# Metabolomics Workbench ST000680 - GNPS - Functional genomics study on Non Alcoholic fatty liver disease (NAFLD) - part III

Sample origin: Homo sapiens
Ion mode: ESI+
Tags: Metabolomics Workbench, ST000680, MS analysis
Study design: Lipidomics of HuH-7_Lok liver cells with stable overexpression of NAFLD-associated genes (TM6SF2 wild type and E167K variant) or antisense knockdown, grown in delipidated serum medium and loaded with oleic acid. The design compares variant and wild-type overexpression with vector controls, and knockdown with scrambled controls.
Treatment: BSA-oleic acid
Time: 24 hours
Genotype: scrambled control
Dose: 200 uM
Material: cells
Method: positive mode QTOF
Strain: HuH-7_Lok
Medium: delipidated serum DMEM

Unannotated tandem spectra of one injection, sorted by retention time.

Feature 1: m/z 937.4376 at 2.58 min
219.1729 | 0.02
300.2914 | 0.01
301.1389 | 0.35
581.2417 | 0.03
583.3834 | 0.05
584.3892 | 0.02
637.3030 | 0.08
638.3063 | 0.06
654.3091 | 0.01
654.3275 | 0.02
655.3324 | 0.03
659.2858 | 0.93
934.4204 | 0.01
937.4369 | 1.00

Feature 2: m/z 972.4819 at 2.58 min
525.1788 | 0.03
581.2412 | 0.19
582.2425 | 0.01
637.3024 | 1.00
638.3094 | 0.11
654.3297 | 0.39
655.3331 | 0.04
972.4782 | 0.26

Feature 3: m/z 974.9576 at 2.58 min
525.1827 | 0.02
581.2383 | 0.17
582.2537 | 0.01
637.3026 | 1.00
638.3054 | 0.13
639.3083 | 0.07
640.3104 | 0.04
654.3285 | 0.23
655.3186 | 0.01
655.3447 | 0.02
656.3335 | 0.03
659.2849 | 0.73
660.2880 | 0.04
966.4357 | 0.06
974.9556 | 0.83

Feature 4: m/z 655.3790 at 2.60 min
337.0238 | 0.03
338.0274 | 0.02
393.0864 | 0.03
394.0900 | 0.03
469.1177 | 0.01
470.1208 | 0.02
525.1804 | 0.06
526.1828 | 0.11
581.2418 | 0.13
582.2447 | 0.31
636.2705 | 0.02
637.3046 | 0.08
638.3070 | 1.00
639.3208 | 0.02

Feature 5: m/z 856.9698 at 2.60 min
525.1860 | 0.03
526.1949 | 0.03
581.2407 | 0.15
582.2448 | 0.07
584.2575 | 0.02
637.3026 | 0.84
638.3055 | 0.11
639.3207 | 0.01
640.3089 | 0.02
648.2869 | 0.06
648.7981 | 0.01
654.3340 | 0.18
655.3340 | 0.03
655.3615 | 0.02
656.3176 | 0.02
656.3471 | 0.03
656.8068 | 0.42
657.3010 | 0.04
659.2848 | 1.00
660.3109 | 0.02
797.2957 | 0.02
856.9741 | 0.23

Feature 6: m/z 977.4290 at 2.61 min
637.2969 | 0.01
638.3107 | 0.02
639.3080 | 0.02
659.2842 | 1.00
660.2910 | 0.07
661.3036 | 0.01
977.4315 | 0.91

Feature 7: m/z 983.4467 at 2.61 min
347.1931 | 0.02
525.1852 | 0.02
581.2401 | 0.12
581.2892 | 0.01
582.2378 | 0.03
582.2689 | 0.02
637.2988 | 1.00
638.3059 | 0.45
654.3307 | 0.23
655.3347 | 0.13
656.3176 | 0.01
659.2875 | 0.04
659.3295 | 0.01
675.2565 | 0.92
676.2665 | 0.40
676.4547 | 0.01
677.2580 | 0.07
983.4457 | 0.70

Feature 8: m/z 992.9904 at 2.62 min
355.3366 | 0.02
356.3324 | 0.01
357.1534 | 0.02
525.1853 | 0.05
581.2380 | 0.11
581.2585 | 0.01
582.2419 | 0.03
637.3069 | 1.00
638.3093 | 0.02
638.3200 | 0.02
654.3287 | 0.29
654.3582 | 0.07
659.2610 | 0.01
659.2879 | 0.05
660.2717 | 0.03
675.2581 | 0.08
675.2955 | 0.03
693.1769 | 0.01
695.3541 | 0.95
696.3592 | 0.07
933.2155 | 0.03
992.9757 | 0.21

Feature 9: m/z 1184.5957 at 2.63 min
119.0849 | 0.02
263.1271 | 0.01
307.1159 | 0.02
397.1995 | 0.05
411.1790 | 0.03
531.2728 | 1.00
548.2993 | 0.13
637.3077 | 0.05
654.3307 | 0.02
1184.5979 | 0.49

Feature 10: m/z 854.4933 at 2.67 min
525.1781 | 0.02
581.2386 | 0.15
637.3032 | 1.00
638.3069 | 0.05
654.3297 | 0.56
654.8282 | 0.02
655.3317 | 0.02
735.2720 | 0.01
854.5004 | 0.07

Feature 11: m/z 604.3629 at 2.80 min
74.0979 | 0.28
119.0828 | 0.07
149.0188 | 0.03
301.1532 | 0.03
325.2702 | 0.99
326.2742 | 1.00
326.3116 | 0.08
386.1710 | 0.22
441.3110 | 0.12
441.3371 | 0.08
467.3052 | 0.03
531.2793 | 0.43
542.2460 | 0.03
544.2024 | 0.03
544.3427 | 0.06
569.3152 | 0.09
587.3426 | 0.12
587.4100 | 0.06
587.4449 | 0.13
602.4131 | 0.04

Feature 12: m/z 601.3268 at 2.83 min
71.0619 | 0.26
89.0598 | 0.01
101.1065 | 0.01
133.0850 | 0.01
177.1142 | 0.04
301.1310 | 0.04
323.1640 | 0.02
416.2418 | 0.03
447.2308 | 0.02
481.1976 | 0.03
541.1493 | 0.01
541.2450 | 0.08
541.2896 | 0.07
543.3373 | 0.02
566.3625 | 0.02
584.4550 | 0.04
599.5269 | 0.02
601.3204 | 1.00

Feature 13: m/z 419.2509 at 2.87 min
149.0221 | 0.16
293.1807 | 0.08
365.2991 | 0.02
373.3440 | 0.02
378.1332 | 0.07
383.3039 | 0.10
383.3302 | 0.15
384.3380 | 0.18
401.3315 | 0.31
401.3559 | 0.08
402.3499 | 0.05
419.2556 | 1.00

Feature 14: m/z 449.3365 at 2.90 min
59.0626 | 0.34
88.1135 | 0.01
301.2588 | 0.02
349.2792 | 0.01
414.2969 | 0.06
414.3223 | 0.04
414.3309 | 0.07
432.3245 | 0.14
449.3397 | 1.00

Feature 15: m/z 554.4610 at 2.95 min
89.0607 | 0.02
133.0850 | 0.04
177.1109 | 0.02
207.0309 | 0.03
221.1358 | 0.01
223.0635 | 0.07
266.9997 | 0.05
281.0514 | 0.06
297.0847 | 0.02
299.2896 | 0.02
327.1999 | 0.04
341.0175 | 0.01
343.3184 | 0.02
355.0686 | 0.20
371.1010 | 0.30
419.1803 | 0.01
420.1833 | 0.04
519.1431 | 0.01
537.1461 | 0.03
537.4330 | 0.38
552.4933 | 0.01
554.4610 | 1.00

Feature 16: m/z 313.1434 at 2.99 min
59.0604 | 0.02
65.0418 | 0.01
91.0542 | 0.75
107.0805 | 0.01
121.0269 | 0.02
121.0359 | 0.02
128.0413 | 0.02
142.1203 | 0.02
149.0223 | 1.00
170.1145 | 0.03
205.0838 | 0.28
212.0861 | 0.01
212.0923 | 0.04
212.1206 | 0.05
239.0616 | 0.07
239.2384 | 0.03
263.2399 | 0.02
295.2598 | 0.03
296.2331 | 0.02
296.2841 | 0.03
313.1427 | 0.50

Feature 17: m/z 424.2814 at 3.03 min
96.9918 | 0.02
96.9983 | 0.02
133.0835 | 0.01
166.0623 | 0.01
222.1256 | 0.04
236.1324 | 0.01
237.1480 | 0.30
239.1513 | 0.03
265.1420 | 0.03
266.1530 | 0.10
282.1432 | 0.01
310.1511 | 0.01
323.2306 | 0.02
371.3269 | 0.01
389.3419 | 0.07
406.2418 | 0.01
407.3129 | 0.01
407.3270 | 0.04
407.3482 | 0.02
407.3658 | 0.01
422.2634 | 0.11
424.2824 | 1.00

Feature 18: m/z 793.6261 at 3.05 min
59.0653 | 0.01
81.0195 | 0.02
178.1209 | 0.02
206.1504 | 0.02
220.1638 | 0.03
221.1731 | 0.25
222.1818 | 0.02
248.1565 | 0.02
249.1656 | 0.02
250.1755 | 0.24
266.1713 | 0.10
362.3054 | 0.12
406.2896 | 0.12
408.3069 | 1.00
634.5163 | 0.02
775.5290 | 0.02
776.4639 | 0.01
793.6250 | 0.63

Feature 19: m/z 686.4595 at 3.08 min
149.0228 | 0.12
167.0348 | 0.06
205.0789 | 0.03
220.1722 | 0.02
221.1754 | 0.25
248.1572 | 0.02
249.1711 | 0.04
250.1765 | 0.31
266.1763 | 0.14
279.1565 | 0.08
279.1693 | 0.03
301.1369 | 0.10
362.2993 | 0.11
391.2827 | 0.36
406.2903 | 0.14
408.2429 | 0.03
408.3076 | 1.00
613.2653 | 0.04
651.4131 | 0.03
669.3153 | 0.05
669.4855 | 0.05
686.4668 | 0.78

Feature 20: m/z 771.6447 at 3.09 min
133.0997 | 0.10
149.1275 | 0.20
163.1450 | 0.24
173.1338 | 0.58
175.1465 | 0.16
191.1359 | 0.13
209.1561 | 0.35
209.1821 | 0.08
226.1729 | 0.05
227.1908 | 0.14
228.1879 | 0.44
228.2059 | 0.18
244.1892 | 1.00
250.1797 | 0.12
385.3331 | 0.14
386.3250 | 0.11
391.2934 | 0.07
413.2703 | 0.15
493.3741 | 0.16
629.4790 | 0.09
629.5152 | 0.14
769.0025 | 0.25

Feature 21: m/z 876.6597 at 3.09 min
89.0630 | 0.01
133.0882 | 0.01
184.0737 | 0.01
221.1421 | 0.01
309.2005 | 0.01
441.3026 | 0.01
549.4848 | 0.01
575.5046 | 0.02
576.5137 | 0.02
577.5185 | 0.20
603.5359 | 0.10
605.5286 | 0.02
858.5498 | 0.02
859.6203 | 0.02
859.6508 | 0.02
859.6818 | 0.01
859.7397 | 0.01
876.6591 | 1.00

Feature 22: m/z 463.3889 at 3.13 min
59.0634 | 0.16
301.1423 | 0.15
320.2994 | 0.14
342.0190 | 0.03
403.2054 | 0.10
403.2537 | 0.01
408.3887 | 0.08
420.4127 | 0.03
422.3084 | 0.09
427.2688 | 0.04
430.0902 | 0.03
446.4110 | 0.05
463.3872 | 1.00

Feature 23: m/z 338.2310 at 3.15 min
59.0630 | 1.00
60.0578 | 0.05
60.0672 | 0.10
60.0845 | 0.32
149.0208 | 0.04
165.0882 | 0.03
209.0961 | 0.04
252.0694 | 0.06
254.1769 | 0.04
279.1049 | 0.04
279.1497 | 0.12
303.1975 | 0.08
321.1710 | 0.04
321.2696 | 0.11

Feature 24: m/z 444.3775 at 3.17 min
59.0625 | 0.32
100.1114 | 0.01
185.1146 | 0.01
309.1988 | 0.01
309.2094 | 0.03
310.2111 | 0.15
323.2300 | 0.07
324.2296 | 0.17
325.2206 | 0.01
366.2426 | 0.01
384.2281 | 0.01
384.2547 | 0.05
384.2801 | 0.01
409.3405 | 0.02
427.3271 | 0.02
427.3568 | 0.04
444.3789 | 1.00

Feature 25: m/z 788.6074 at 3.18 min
133.0892 | 0.04
184.0701 | 0.07
309.2089 | 0.03
310.2096 | 0.02
367.2831 | 0.04
384.2518 | 0.04
443.2691 | 0.14
444.2747 | 0.11
453.3553 | 0.02
503.1939 | 0.02
603.5296 | 0.05
603.5525 | 0.02
636.5016 | 0.01
647.4885 | 0.06
668.5130 | 0.04
728.4882 | 0.05
728.5255 | 0.03
728.5689 | 0.06
729.5706 | 0.02
770.5090 | 0.13
771.5825 | 0.03
788.6014 | 1.00

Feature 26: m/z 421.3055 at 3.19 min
59.0641 | 0.85
101.0620 | 0.07
295.1487 | 0.17
309.2022 | 0.06
309.2175 | 0.04
326.0322 | 0.20
326.0458 | 0.20
337.1932 | 0.13
338.0964 | 0.13
338.1968 | 0.45
339.2029 | 1.00
368.3336 | 0.66
380.2123 | 0.29
380.2412 | 0.10
383.2609 | 0.19
385.3471 | 0.19
386.3408 | 0.72
386.3813 | 0.10
403.3173 | 0.20
403.3581 | 0.64

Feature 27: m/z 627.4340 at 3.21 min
59.0623 | 0.05
219.1734 | 0.04
243.0887 | 0.08
301.1586 | 0.01
567.2508 | 0.04
625.4611 | 0.03
627.4323 | 1.00

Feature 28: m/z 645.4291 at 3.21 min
59.0624 | 0.01
177.0957 | 0.02
301.0589 | 0.02
301.0822 | 0.03
301.1387 | 1.00
361.1592 | 0.02
367.2836 | 0.12
422.2276 | 0.01
459.2766 | 0.03
460.2965 | 0.01
481.2539 | 0.02
525.2487 | 0.03
559.2952 | 0.01
585.2109 | 0.04
585.3736 | 0.02
585.4120 | 0.03
609.2228 | 0.01
610.4384 | 0.04

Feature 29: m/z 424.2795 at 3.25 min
96.9939 | 0.01
222.1248 | 0.01
237.1489 | 0.18
239.1465 | 0.01
266.1501 | 0.05
323.2242 | 1.00
341.2342 | 0.03
342.2072 | 0.01
364.2492 | 0.04
383.2469 | 0.13
383.2868 | 0.05
407.3552 | 0.01
424.2786 | 0.46

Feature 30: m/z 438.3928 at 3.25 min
57.0738 | 0.03
59.0624 | 0.03
145.1021 | 0.07
169.0289 | 0.02
173.0454 | 0.02
173.1355 | 0.04
213.1601 | 0.04
217.0528 | 0.05
262.0440 | 0.07
338.2074 | 0.34
367.3333 | 0.41
377.1298 | 0.09
378.1319 | 0.43
385.3462 | 1.00
397.2535 | 0.11
397.2706 | 0.02
397.2987 | 0.05
403.3520 | 0.15
420.3741 | 0.04
421.2803 | 0.09
421.3454 | 0.19
421.3730 | 0.04
